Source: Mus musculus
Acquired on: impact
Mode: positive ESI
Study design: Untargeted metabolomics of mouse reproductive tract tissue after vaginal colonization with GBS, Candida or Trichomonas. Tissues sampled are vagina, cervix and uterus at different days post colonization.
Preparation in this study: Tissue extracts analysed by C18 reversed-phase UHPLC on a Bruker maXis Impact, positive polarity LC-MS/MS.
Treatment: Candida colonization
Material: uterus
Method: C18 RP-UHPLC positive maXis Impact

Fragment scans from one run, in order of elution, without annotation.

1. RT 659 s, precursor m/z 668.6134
226.949,52 / 283.260,1000 / 284.263,241 / 311.291,986 / 312.294,229 / 648.104,135 / 648.439,153 / 648.773,76 / 649.110,42 / 668.614,487

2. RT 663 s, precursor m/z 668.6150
283.260,1000 / 284.264,199 / 311.291,920 / 312.295,203 / 648.105,101 / 648.438,100 / 666.778,47 / 668.614,419

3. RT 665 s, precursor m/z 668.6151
283.260,940 / 284.263,187 / 311.292,1000 / 312.296,210 / 648.104,54 / 648.438,60 / 666.782,47 / 667.114,43 / 668.615,419

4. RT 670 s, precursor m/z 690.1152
216.918,88 / 226.950,205 / 309.276,103 / 666.771,50 / 667.118,41 / 667.452,675 / 667.789,1000 / 668.123,602 / 668.461,209 / 668.786,69

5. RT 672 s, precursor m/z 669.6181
283.261,719 / 284.264,132 / 311.292,708 / 312.296,130 / 667.452,905 / 667.786,1000 / 669.618,157

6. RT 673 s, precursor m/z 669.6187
283.260,587 / 284.263,103 / 311.291,565 / 312.295,111 / 667.452,885 / 667.787,1000 / 669.620,127

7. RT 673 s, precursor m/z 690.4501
158.962,48 / 216.921,109 / 226.946,153 / 309.276,91 / 311.288,72 / 352.891,51 / 667.454,1000 / 667.787,991 / 668.122,611 / 668.455,256 / 668.792,86 / 669.117,52

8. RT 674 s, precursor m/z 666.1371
226.950,63 / 283.261,1000 / 284.264,115 / 311.292,959 / 312.295,157

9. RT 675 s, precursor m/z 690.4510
158.961,56 / 216.918,67 / 226.948,84 / 309.273,84 / 667.452,872 / 667.787,1000 / 668.119,672 / 668.455,335 / 668.791,129 / 687.138,50

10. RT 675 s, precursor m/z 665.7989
226.949,57 / 283.261,1000 / 284.265,163 / 311.292,960 / 312.296,135

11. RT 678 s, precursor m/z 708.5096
226.948,112 / 265.960,93 / 439.199,84 / 495.262,578 / 496.267,196 / 551.326,903 / 552.327,300 / 607.389,1000 / 608.394,452 / 663.449,637 / 664.453,380 / 665.457,107 / 667.455,109 / 667.784,71

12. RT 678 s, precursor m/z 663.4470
226.948,180 / 283.260,584 / 311.292,498 / 380.243,127 / 409.265,194 / 439.200,351 / 440.206,111 / 495.264,1000 / 496.266,285 / 551.325,724 / 552.327,256 / 607.387,574 / 608.391,276 / 663.450,215

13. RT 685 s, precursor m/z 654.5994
90.976,66 / 158.963,151 / 226.948,141 / 269.245,336 / 270.246,71 / 283.262,1000 / 284.262,139 / 297.276,425 / 298.279,228 / 311.292,704 / 312.292,120 / 370.327,162 / 398.360,58 / 654.599,824

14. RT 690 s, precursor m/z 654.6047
158.963,114 / 226.948,187 / 255.229,88 / 269.246,336 / 270.250,95 / 283.261,1000 / 284.264,233 / 297.275,642 / 298.283,118 / 311.293,551 / 312.298,195 / 370.331,125 / 398.362,93 / 654.601,799

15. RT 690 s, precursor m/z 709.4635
226.951,51 / 265.960,66 / 686.800,855 / 687.135,1000 / 687.469,612 / 687.800,356 / 688.137,94

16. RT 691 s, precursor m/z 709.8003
226.952,51 / 607.396,41 / 686.804,997 / 687.135,1000 / 687.468,814 / 687.808,321 / 688.139,149 / 688.476,61

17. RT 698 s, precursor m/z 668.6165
226.949,41 / 283.261,1000 / 284.264,208 / 311.293,932 / 312.296,234 / 668.616,445

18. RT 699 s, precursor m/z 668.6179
226.950,45 / 283.262,1000 / 284.264,193 / 311.292,959 / 312.296,204 / 668.618,447

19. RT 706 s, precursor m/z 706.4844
90.978,39 / 129.987,17 / 158.964,87 / 226.949,289 / 227.951,18 / 265.962,33 / 294.932,13 / 362.927,15 / 686.804,96 / 687.132,60 / 687.469,42 / 687.802,15 / 706.483,1000

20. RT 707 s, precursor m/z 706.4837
90.978,19 / 129.989,20 / 158.963,56 / 226.949,225 / 227.954,21 / 265.964,20 / 362.921,27 / 430.914,12 / 679.468,12 / 686.803,48 / 687.136,50 / 687.476,32 / 687.807,12 / 706.484,1000

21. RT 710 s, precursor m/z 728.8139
129.989,50 / 226.950,163 / 265.960,55 / 685.431,68 / 686.444,47 / 706.152,1000 / 706.484,915 / 706.821,715 / 706.928,44 / 707.154,448 / 707.486,169 / 707.819,54

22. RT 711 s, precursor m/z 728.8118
184.072,63 / 226.949,52 / 265.960,50 / 685.436,61 / 706.151,1000 / 706.485,886 / 706.820,707 / 707.153,308 / 707.486,101 / 725.511,50

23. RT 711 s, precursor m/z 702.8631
90.977,81 / 158.962,247 / 226.950,1000 / 227.950,44 / 265.962,41 / 294.934,60 / 339.285,58 / 362.922,135 / 430.908,81

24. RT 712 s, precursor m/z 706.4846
90.977,10 / 129.989,7 / 158.964,28 / 226.949,79 / 227.952,7 / 265.964,14 / 362.925,13 / 430.914,5 / 686.802,6 / 687.135,10 / 706.484,1000

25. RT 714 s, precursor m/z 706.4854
90.977,8 / 158.963,33 / 226.950,81 / 227.955,6 / 265.961,13 / 362.928,6 / 409.267,5 / 706.484,1000

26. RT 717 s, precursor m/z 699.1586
90.977,105 / 158.963,211 / 226.950,1000 / 294.934,64 / 310.280,40 / 311.289,72 / 362.924,74 / 380.243,46 / 409.767,72 / 438.285,48 / 447.295,48 / 467.309,82 / 496.333,64

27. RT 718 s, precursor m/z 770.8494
90.978,82 / 158.964,136 / 184.073,85 / 226.951,1000 / 265.961,111 / 294.937,83 / 362.927,205 / 430.911,62 / 706.488,43

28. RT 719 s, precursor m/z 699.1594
90.977,72 / 117.091,47 / 158.963,273 / 226.951,1000 / 311.296,96 / 312.297,50 / 339.287,124 / 362.927,139 / 380.242,115 / 380.753,41 / 409.266,91 / 438.292,66 / 467.313,65 / 496.326,109

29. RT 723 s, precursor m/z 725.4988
148.997,93 / 184.074,77 / 226.954,145 / 339.287,85 / 441.238,66 / 561.526,66 / 599.506,63 / 681.482,128 / 706.153,972 / 706.484,1000 / 706.819,673 / 707.155,292 / 707.488,121 / 725.502,719

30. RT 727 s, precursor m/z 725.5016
120.966,128 / 148.995,48 / 164.009,118 / 184.072,217 / 279.268,75 / 339.287,106 / 543.431,48 / 561.525,71 / 681.482,126 / 682.478,85 / 706.151,242 / 706.487,298 / 706.818,151 / 725.500,1000
